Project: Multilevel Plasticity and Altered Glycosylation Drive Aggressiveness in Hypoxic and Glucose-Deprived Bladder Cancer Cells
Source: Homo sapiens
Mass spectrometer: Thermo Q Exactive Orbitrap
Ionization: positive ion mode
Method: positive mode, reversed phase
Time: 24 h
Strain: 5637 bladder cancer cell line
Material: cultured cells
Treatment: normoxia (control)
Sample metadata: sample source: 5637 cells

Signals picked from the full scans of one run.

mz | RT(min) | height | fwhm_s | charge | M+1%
272.862 | 0.96 | 1.4e5 | 9 | - | -
132.061 | 0.96 | 1.3e5 | 12 | - | -
173.957 | 0.96 | 1.2e5 | 17 | - | -
230.984 | 0.96 | 1.1e5 | 7 | - | -
268.821 | 0.96 | 9.2e4 | 8 | - | -
143.004 | 0.96 | 8.0e4 | 12 | - | -
170.096 | 0.96 | 6.0e4 | 31 | - | -
252.918 | 0.96 | 4.9e4 | 8 | - | -
195.968 | 0.99 | 3.6e5 | 23 | - | -
218.984 | 0.99 | 3.6e5 | 13 | - | -
136.931 | 0.99 | 2.7e5 | 25 | - | -
192.933 | 0.99 | 2.6e5 | 22 | - | -
174.034 | 0.99 | 2.6e5 | 10 | - | -
117.955 | 0.99 | 1.4e5 | 12 | - | -
125.039 | 0.99 | 1.3e5 | 13 | - | -
170.961 | 0.99 | 1.2e5 | 16 | - | -
126.983 | 0.99 | 1.1e5 | 10 | - | -
86.026 | 0.99 | 1.0e5 | 10 | - | -
190.990 | 0.99 | 1.0e5 | 9 | - | -
170.013 | 0.99 | 9.5e4 | 8 | - | -
191.935 | 0.99 | 8.8e4 | 20 | - | -
133.008 | 0.99 | 8.1e4 | 7 | - | -
157.055 | 0.99 | 7.5e4 | 10 | - | -
161.006 | 0.99 | 6.8e4 | 10 | - | -
351.886 | 0.99 | 5.6e4 | 5 | - | -
106.087 | 0.99 | 5.4e4 | 14 | - | -
99.014 | 1.01 | 3.1e5 | 8 | - | -
145.990 | 1.01 | 2.4e5 | 12 | - | -
211.941 | 1.01 | 2.3e5 | 23 | - | -
151.937 | 1.01 | 2.2e5 | 25 | - | -
135.003 | 1.01 | 1.6e5 | 9 | - | -
152.995 | 1.01 | 1.6e5 | 12 | - | -
132.930 | 1.01 | 1.4e5 | 27 | - | -
129.935 | 1.01 | 1.1e5 | 22 | - | -
149.019 | 1.01 | 8.3e4 | 17 | - | -
90.009 | 1.01 | 8.2e4 | 7 | - | -
130.933 | 1.03 | 3.4e5 | 26 | - | -
97.992 | 1.03 | 2.2e5 | 17 | - | -
94.046 | 1.03 | 2.2e5 | 13 | - | -
116.029 | 1.03 | 1.7e5 | 12 | - | -
